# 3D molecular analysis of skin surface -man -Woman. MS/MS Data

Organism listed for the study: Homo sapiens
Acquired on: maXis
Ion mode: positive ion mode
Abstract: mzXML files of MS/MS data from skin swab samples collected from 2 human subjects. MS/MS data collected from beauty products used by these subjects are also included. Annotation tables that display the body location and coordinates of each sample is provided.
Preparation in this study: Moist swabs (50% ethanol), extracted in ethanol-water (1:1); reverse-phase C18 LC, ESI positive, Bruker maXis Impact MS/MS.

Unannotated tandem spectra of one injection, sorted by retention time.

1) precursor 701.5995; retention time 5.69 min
89.0266 | 88; 152.0126 | 89; 205.1328 | 98; 207.1383 | 65; 210.1274 | 67; 249.1122 | 84; 277.1349 | 75; 281.1042 | 68; 293.2154 | 75; 303.1763 | 58; 332.8799 | 67; 367.2434 | 58; 369.1486 | 68; 391.0965 | 72; 405.1828 | 68; 405.2830 | 60; 425.2805 | 65; 459.3044 | 72; 480.8087 | 60; 531.3577 | 63; 539.3086 | 100; 553.0733 | 63; 589.3932 | 58; 593.9671 | 67; 611.3074 | 65; 642.7350 | 89; 681.3810 | 61; 699.4815 | 88.

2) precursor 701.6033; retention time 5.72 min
152.0665 | 69; 164.9149 | 79; 179.1195 | 95; 199.1719 | 71; 208.9234 | 62; 214.1238 | 74; 228.1296 | 60; 248.1552 | 97; 262.9901 | 69; 263.2354 | 62; 281.0841 | 74; 294.0712 | 60; 362.9395 | 71; 366.8698 | 72; 399.2567 | 71; 402.1884 | 64; 443.1042 | 74; 470.7394 | 72; 500.3138 | 59; 538.3386 | 79; 577.1677 | 67; 597.8189 | 66; 613.2177 | 90; 620.3685 | 69; 621.3204 | 72; 685.4019 | 67; 689.6071 | 97; 692.1018 | 100.

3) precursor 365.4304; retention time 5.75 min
98.9723 | 46; 123.0381 | 34; 156.9240 | 45; 228.0967 | 59; 232.0657 | 42; 280.1476 | 60; 305.0190 | 41; 311.1589 | 40; 321.1215 | 50; 322.8711 | 21; 324.8119 | 41; 325.1670 | 26; 327.1363 | 45; 331.2520 | 25; 333.6901 | 67; 335.1165 | 65; 342.0547 | 70; 353.1206 | 38; 363.1740 | 100.

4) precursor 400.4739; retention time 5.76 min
96.0836 | 8; 99.0376 | 11; 107.0800 | 11; 121.0981 | 12; 133.0929 | 12; 134.0887 | 15; 154.0904 | 11; 191.0290 | 10; 212.0819 | 6; 219.2085 | 8; 262.0231 | 10; 269.1017 | 15; 272.1689 | 9; 280.9709 | 10; 281.2467 | 100; 282.2512 | 13; 323.1036 | 11; 341.7936 | 18; 343.1266 | 12; 343.1856 | 9; 345.2160 | 7; 346.1409 | 12; 354.9365 | 13; 357.1480 | 10; 358.1546 | 12; 361.9624 | 12; 398.8516 | 5.

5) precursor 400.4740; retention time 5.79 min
90.8836 | 15; 99.0415 | 22; 108.9640 | 20; 135.0049 | 20; 155.1567 | 20; 210.2197 | 19; 218.7608 | 18; 236.0321 | 23; 243.1994 | 20; 280.1875 | 19; 281.2441 | 100; 282.2463 | 22; 283.2501 | 17; 308.8640 | 18; 308.9899 | 16; 318.9855 | 16; 332.9380 | 15; 333.1377 | 27; 339.1352 | 16; 339.1938 | 16; 342.3380 | 16; 355.1162 | 22; 362.1174 | 21; 377.2324 | 20; 380.2529 | 20; 382.8025 | 17; 393.0231 | 20; 394.2193 | 16.

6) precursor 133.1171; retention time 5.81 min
79.8917 | 41; 86.0958 | 36; 95.9120 | 37; 104.0480 | 100; 112.0303 | 47; 113.9612 | 45; 114.0550 | 48; 114.1039 | 59; 117.0495 | 52; 118.0419 | 43; 118.0570 | 50; 119.1058 | 45; 131.0621 | 45.

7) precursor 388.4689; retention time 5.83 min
95.0701 | 56; 95.0856 | 22; 123.0822 | 37; 127.0790 | 55; 149.0222 | 63; 161.0159 | 44; 221.1957 | 46; 240.8408 | 37; 245.0650 | 46; 250.1719 | 51; 269.2459 | 100; 270.2445 | 53; 271.2505 | 41; 282.1429 | 45; 285.9357 | 36; 286.1309 | 40; 287.7353 | 13; 288.1641 | 55; 299.1949 | 46; 299.3532 | 29; 332.7930 | 59; 341.8745 | 45; 347.6678 | 55; 358.4239 | 45; 366.6833 | 54; 386.0565 | 54; 386.3264 | 36.

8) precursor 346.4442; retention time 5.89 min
151.0036 | 67; 151.8901 | 41; 154.1028 | 26; 191.0345 | 41; 196.9794 | 72; 206.1917 | 56; 233.0976 | 49; 252.0165 | 81; 255.2369 | 54; 256.9429 | 19; 262.9646 | 49; 263.2454 | 33; 265.2087 | 56; 273.2534 | 50; 289.1480 | 59; 302.0171 | 44; 307.2578 | 44; 308.9937 | 47; 310.3107 | 50; 310.3453 | 64; 311.3311 | 44; 312.3325 | 40; 314.3049 | 13; 328.3172 | 100; 344.3091 | 47.

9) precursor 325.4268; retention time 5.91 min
93.0034 | 48; 97.0770 | 61; 98.0795 | 53; 118.0787 | 50; 141.0957 | 53; 142.9375 | 40; 201.1680 | 53; 209.1479 | 48; 211.1758 | 36; 213.0479 | 31; 225.1939 | 53; 227.0791 | 41; 253.2245 | 74; 258.8824 | 28; 263.8170 | 7; 281.2511 | 49; 281.2896 | 59; 285.0648 | 40; 285.2496 | 52; 285.2801 | 42; 285.3135 | 52; 286.2846 | 100; 296.0675 | 7; 307.1320 | 35; 309.1579 | 36; 310.3030 | 40.

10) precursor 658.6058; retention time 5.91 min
135.0004 | 63; 169.9874 | 77; 213.2484 | 56; 225.1073 | 54; 227.1450 | 53; 238.9330 | 54; 272.9145 | 57; 306.9577 | 53; 317.1793 | 63; 331.2809 | 93; 355.1464 | 53; 371.1855 | 73; 415.2460 | 56; 437.3014 | 70; 440.5154 | 100; 465.3414 | 57; 498.6997 | 57; 545.1283 | 71; 569.1364 | 56; 575.1716 | 56; 583.6011 | 60; 600.2826 | 54; 619.3433 | 57; 620.3291 | 60; 637.3941 | 53; 655.4087 | 57; 655.9008 | 64; 656.4330 | 57.

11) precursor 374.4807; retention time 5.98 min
102.0886 | 50; 148.0860 | 28; 164.0168 | 46; 220.9324 | 30; 227.1841 | 31; 246.1471 | 31; 253.2119 | 35; 254.2071 | 38; 255.2292 | 46; 282.2899 | 26; 283.9741 | 48; 300.2869 | 37; 306.3236 | 34; 331.1941 | 34; 335.1611 | 100; 336.1664 | 27; 336.3160 | 19; 353.1668 | 59; 354.3482 | 23; 355.1614 | 40; 357.1479 | 33; 372.3441 | 33.

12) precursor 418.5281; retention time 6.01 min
122.0644 | 48; 228.0667 | 62; 233.0853 | 68; 237.2505 | 17; 283.0426 | 67; 312.3147 | 92; 312.3394 | 89; 321.2178 | 48; 325.1419 | 37; 335.1492 | 70; 345.1789 | 43; 349.1868 | 67; 353.1094 | 56; 356.2422 | 100; 357.1591 | 51; 357.3472 | 51; 358.9740 | 75; 366.2680 | 75; 373.0471 | 44; 381.1809 | 48; 396.1577 | 56; 408.7556 | 75; 416.2374 | 76.
